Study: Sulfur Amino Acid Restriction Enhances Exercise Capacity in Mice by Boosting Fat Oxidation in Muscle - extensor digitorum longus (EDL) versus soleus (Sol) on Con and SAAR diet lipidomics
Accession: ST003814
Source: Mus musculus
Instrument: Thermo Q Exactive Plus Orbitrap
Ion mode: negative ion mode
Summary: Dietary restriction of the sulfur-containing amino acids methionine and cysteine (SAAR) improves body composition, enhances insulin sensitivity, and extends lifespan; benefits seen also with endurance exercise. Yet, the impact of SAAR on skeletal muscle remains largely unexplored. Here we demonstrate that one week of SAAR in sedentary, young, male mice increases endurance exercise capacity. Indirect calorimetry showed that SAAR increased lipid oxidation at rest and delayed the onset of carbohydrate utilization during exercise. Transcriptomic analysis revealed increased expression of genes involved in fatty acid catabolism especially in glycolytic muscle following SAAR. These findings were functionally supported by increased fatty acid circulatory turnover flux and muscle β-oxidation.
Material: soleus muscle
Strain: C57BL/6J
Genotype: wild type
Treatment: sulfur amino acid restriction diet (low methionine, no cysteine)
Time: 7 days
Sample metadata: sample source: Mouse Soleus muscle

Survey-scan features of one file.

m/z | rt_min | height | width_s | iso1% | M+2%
579.536 | 15.70 | 1.4e5 | 8 | - | -
283.119 | 15.70 | 1.4e5 | 17 | - | -
653.549 | 15.72 | 1.0e6 | 8 | 34 | -
650.573 | 15.72 | 9.9e5 | 10 | 39 | -
831.663 | 15.72 | 9.8e5 | 7 | - | -
745.609 | 15.72 | 9.0e5 | 10 | - | -
771.631 | 15.72 | 8.8e5 | 10 | 51 | -
626.530 | 15.72 | 7.1e5 | 7 | - | -
774.637 | 15.72 | 5.2e5 | 17 | - | -
249.150 | 15.72 | 4.4e5 | 11 | - | -
886.699 | 15.72 | 3.4e5 | 6 | - | -
257.140 | 15.72 | 3.3e5 | 12 | - | -
677.681 | 15.72 | 3.3e5 | 7 | - | -
784.547 | 15.72 | 3.2e5 | 7 | - | -
717.573 | 15.72 | 3.0e5 | 14 | - | -
903.631 | 15.72 | 2.9e5 | 10 | - | -
273.135 | 15.72 | 2.8e5 | 15 | - | -
513.324 | 15.72 | 2.7e5 | 6 | - | -
789.735 | 15.72 | 2.6e5 | 11 | - | -
257.103 | 15.72 | 2.6e5 | 15 | - | -
728.532 | 15.72 | 2.5e5 | 10 | - | -
287.114 | 15.72 | 2.4e5 | 11 | - | -
281.176 | 15.72 | 2.4e5 | 14 | - | -
846.452 | 15.72 | 2.4e5 | 7 | - | -
696.614 | 15.72 | 2.4e5 | 17 | - | -
313.239 | 15.72 | 2.3e5 | 14 | - | -
761.704 | 15.72 | 2.1e5 | 8 | - | -
301.129 | 15.72 | 2.1e5 | 8 | - | -
387.203 | 15.72 | 2.0e5 | 11 | - | -
301.166 | 15.72 | 1.8e5 | 8 | - | -
763.266 | 15.72 | 1.8e5 | 17 | - | -
283.192 | 15.72 | 1.7e5 | 19 | - | -
239.129 | 15.72 | 1.5e5 | 50 | - | -
567.421 | 15.72 | 1.5e5 | 38 | - | -
223.134 | 15.72 | 1.4e5 | 21 | - | -
357.192 | 15.72 | 1.4e5 | 17 | - | -
473.400 | 15.74 | 1.2e6 | 8 | 32 | -
718.614 | 15.74 | 7.6e5 | 25 | - | -
629.549 | 15.74 | 6.0e5 | 6 | 52 | -
602.530 | 15.74 | 5.0e5 | 14 | 46 | -
758.571 | 15.74 | 4.4e5 | 14 | - | -
614.529 | 15.74 | 4.4e5 | 15 | 39 | 39
790.631 | 15.74 | 4.1e5 | 18 | 47 | -
627.576 | 15.74 | 3.9e5 | 14 | - | -
559.437 | 15.74 | 3.8e5 | 6 | - | -
984.672 | 15.74 | 2.6e5 | 6 | 83 | -
664.966 | 15.74 | 2.5e5 | 19 | - | -
698.606 | 15.74 | 2.3e5 | 24 | - | -
659.552 | 15.74 | 1.7e5 | 19 | - | -
997.862 | 15.77 | 2.2e5 | 15 | - | -
791.577 | 15.77 | 1.7e5 | 7 | - | -
861.643 | 15.79 | 1.2e6 | 12 | 51 | -
797.649 | 15.79 | 1.1e6 | 12 | - | -
843.593 | 15.79 | 9.9e5 | 38 | - | -
728.596 | 15.79 | 4.7e5 | 7 | - | -
813.598 | 15.79 | 3.6e5 | 10 | 62 | -
754.547 | 15.79 | 2.5e5 | 21 | 64 | -
701.579 | 15.79 | 1.8e5 | 10 | - | -
670.600 | 15.79 | 1.7e5 | 11 | - | -
750.563 | 15.79 | 1.5e5 | 177 | - | -
725.620 | 15.81 | 8.4e5 | 14 | - | -
850.650 | 15.81 | 7.8e5 | 17 | 26 | -
940.670 | 15.81 | 4.5e5 | 11 | 48 | -
223.029 | 15.81 | 2.5e5 | 13 | - | -
803.750 | 15.81 | 2.3e5 | 26 | 64 | -
816.572 | 15.81 | 1.6e5 | 32 | - | -
873.504 | 15.81 | 1.3e5 | 8 | - | -
741.321 | 15.83 | 7.0e5 | 13 | 27 | -
645.620 | 15.83 | 3.3e5 | 10 | 56 | -
553.448 | 15.83 | 3.3e5 | 8 | - | -
929.649 | 15.83 | 3.1e5 | 15 | 79 | 63
597.583 | 15.83 | 3.1e5 | 42 | 51 | -
676.590 | 15.83 | 2.0e5 | 10 | - | -
797.597 | 15.83 | 1.8e5 | 21 | - | -
773.534 | 15.83 | 1.4e5 | 11 | - | -
723.537 | 15.86 | 8.1e5 | 11 | 54 | -
641.548 | 15.86 | 5.8e5 | 17 | 41 | -
563.554 | 15.86 | 3.5e5 | 8 | 47 | -
714.303 | 15.86 | 2.7e5 | 18 | 36 | -
677.548 | 15.86 | 2.3e5 | 8 | - | -
495.442 | 15.86 | 1.4e5 | 17 | - | -
745.708 | 15.88 | 5.3e5 | 13 | 51 | -
675.478 | 15.88 | 3.5e5 | 11 | 42 | -
609.559 | 15.88 | 2.9e5 | 10 | - | -
505.499 | 15.88 | 2.6e5 | 11 | 33 | -
825.666 | 15.88 | 1.4e5 | 13 | - | -
578.552 | 15.88 | 1.3e5 | 6 | - | -
810.563 | 15.90 | 1.2e6 | 10 | 45 | 16
860.639 | 15.90 | 4.4e5 | 13 | - | -
887.656 | 15.90 | 2.1e5 | 13 | 62 | -
673.651 | 15.90 | 1.6e5 | 20 | - | -
809.613 | 15.90 | 1.4e5 | 11 | - | -
695.528 | 15.93 | 1.1e6 | 11 | 46 | 10
825.604 | 15.93 | 7.4e5 | 11 | 66 | 20
698.504 | 15.93 | 7.2e5 | 10 | - | -
694.532 | 15.93 | 3.0e5 | 10 | - | -
786.519 | 15.93 | 2.3e5 | 10 | 47 | -
627.477 | 15.95 | 1.1e6 | 11 | 42 | 34
769.623 | 15.95 | 3.5e5 | 10 | 42 | -
719.691 | 15.95 | 2.5e5 | 11 | 49 | -
637.505 | 15.95 | 1.6e5 | 8 | - | -
673.481 | 15.95 | 1.3e5 | 7 | - | -
538.521 | 15.97 | 3.7e5 | 10 | 35 | -
956.660 | 15.97 | 3.6e5 | 13 | 49 | -
850.610 | 15.97 | 3.2e5 | 10 | 60 | 46
738.662 | 15.97 | 3.1e5 | 10 | - | -
824.663 | 15.97 | 3.0e5 | 14 | - | -
761.593 | 15.97 | 2.2e5 | 17 | - | -
877.627 | 15.97 | 1.6e5 | 10 | 66 | -
906.661 | 15.97 | 1.3e5 | 8 | - | -
746.571 | 16.00 | 1.2e6 | 8 | 46 | 11
848.695 | 16.00 | 8.2e5 | 10 | 24 | -
537.489 | 16.00 | 6.4e5 | 35 | 34 | -
701.493 | 16.00 | 3.1e5 | 8 | 68 | -
647.635 | 16.00 | 2.5e5 | 14 | 55 | -
862.594 | 16.00 | 2.5e5 | 27 | - | -
836.540 | 16.00 | 1.3e5 | 18 | - | -
752.579 | 16.02 | 1.1e6 | 38 | 36 | -
924.673 | 16.02 | 3.5e5 | 11 | 53 | -
782.649 | 16.02 | 2.3e5 | 11 | - | -
897.707 | 16.02 | 2.3e5 | 10 | 54 | -
648.557 | 16.02 | 2.0e5 | 8 | - | -
769.544 | 16.02 | 1.8e5 | 7 | - | -
818.628 | 16.04 | 1.1e6 | 8 | 46 | 43
702.605 | 16.04 | 6.2e5 | 11 | 44 | -
891.718 | 16.04 | 4.6e5 | 10 | 61 | -
775.755 | 16.04 | 2.9e5 | 11 | 58 | -
884.579 | 16.07 | 6.2e5 | 11 | 56 | -
875.711 | 16.07 | 4.2e5 | 10 | - | -
800.661 | 16.07 | 3.5e5 | 10 | 55 | -
984.742 | 16.07 | 3.2e5 | 10 | 81 | 36
745.545 | 16.07 | 1.4e5 | 7 | - | -
821.591 | 16.07 | 1.4e5 | 6 | - | -
721.545 | 16.09 | 1.2e6 | 10 | 46 | -
724.518 | 16.09 | 6.3e5 | 10 | - | -
680.512 | 16.09 | 5.2e5 | 10 | 47 | -
697.503 | 16.09 | 2.9e5 | 18 | - | -
808.666 | 16.09 | 2.9e5 | 11 | 50 | -
663.521 | 16.09 | 2.4e5 | 11 | 65 | -
720.548 | 16.09 | 2.4e5 | 8 | - | -
639.522 | 16.09 | 2.4e5 | 11 | 39 | -
723.523 | 16.09 | 1.6e5 | 10 | - | -
862.665 | 16.11 | 8.9e5 | 13 | 68 | -
710.644 | 16.11 | 4.8e5 | 13 | 61 | 24
785.646 | 16.11 | 3.8e5 | 11 | 48 | -
950.692 | 16.11 | 2.9e5 | 14 | 54 | -
917.649 | 16.11 | 2.4e5 | 14 | 60 | 45
683.624 | 16.11 | 2.0e5 | 11 | 46 | -
676.979 | 16.11 | 1.8e5 | 8 | - | -
833.760 | 16.11 | 1.6e5 | 18 | 66 | -
854.591 | 16.14 | 2.2e5 | 10 | 50 | -
535.508 | 16.14 | 1.7e5 | 22 | - | -
661.440 | 16.16 | 1.2e6 | 8 | 46 | 13
828.594 | 16.16 | 8.9e5 | 14 | 54 | 22
812.662 | 16.16 | 6.9e5 | 11 | 51 | 13
969.610 | 16.16 | 6.8e5 | 11 | 69 | 28
479.484 | 16.16 | 6.6e5 | 52 | 36 | -
997.855 | 16.16 | 4.8e5 | 13 | 53 | 24
220.147 | 16.16 | 3.8e5 | 20 | - | -
689.682 | 16.16 | 3.2e5 | 10 | 57 | -
915.599 | 16.16 | 2.5e5 | 10 | 57 | -
787.612 | 16.16 | 1.9e5 | 11 | 48 | -
509.458 | 16.16 | 1.5e5 | 13 | - | -
848.640 | 16.18 | 1.1e6 | 11 | 49 | 39
885.708 | 16.18 | 7.7e5 | 13 | - | -
610.579 | 16.18 | 3.4e5 | 8 | - | -
573.489 | 16.18 | 3.1e5 | 8 | - | -
615.443 | 16.18 | 2.7e5 | 8 | 41 | -
477.393 | 16.18 | 2.0e5 | 8 | - | -
955.689 | 16.18 | 1.9e5 | 6 | - | -
973.810 | 16.18 | 1.3e5 | 11 | 69 | -
665.537 | 16.21 | 3.3e5 | 14 | 48 | -
569.437 | 16.21 | 2.0e5 | 43 | - | -
723.581 | 16.21 | 2.0e5 | 11 | 58 | -
690.607 | 16.21 | 1.7e5 | 8 | - | -
421.405 | 16.21 | 1.5e5 | 21 | - | -
637.591 | 16.23 | 2.5e5 | 11 | 39 | -
805.766 | 16.23 | 2.3e5 | 15 | 58 | -
886.592 | 16.23 | 1.9e5 | 18 | 55 | -
742.576 | 16.23 | 1.9e5 | 10 | - | -
617.458 | 16.23 | 1.6e5 | 10 | - | -
628.546 | 16.25 | 1.2e6 | 10 | 49 | 32
703.592 | 16.25 | 1.1e6 | 11 | 53 | 38
671.529 | 16.25 | 8.0e5 | 10 | 40 | -
827.598 | 16.25 | 5.5e5 | 13 | - | -
592.568 | 16.25 | 5.4e5 | 10 | 37 | -
674.504 | 16.25 | 4.8e5 | 14 | 42 | -
501.432 | 16.25 | 4.5e5 | 8 | 35 | -
900.670 | 16.25 | 4.2e5 | 22 | 55 | -
798.603 | 16.25 | 4.0e5 | 15 | 47 | -
844.689 | 16.25 | 3.3e5 | 10 | - | -
713.622 | 16.25 | 2.1e5 | 13 | 60 | -
752.551 | 16.25 | 1.8e5 | 7 | - | -
820.646 | 16.25 | 1.7e5 | 8 | 68 | -
603.477 | 16.28 | 6.3e5 | 10 | 39 | 32
653.470 | 16.28 | 2.7e5 | 6 | 44 | -
701.323 | 16.28 | 2.2e5 | 10 | 57 | -
670.533 | 16.28 | 2.0e5 | 8 | - | -
647.484 | 16.28 | 1.9e5 | 8 | - | -
641.302 | 16.28 | 1.4e5 | 7 | - | -
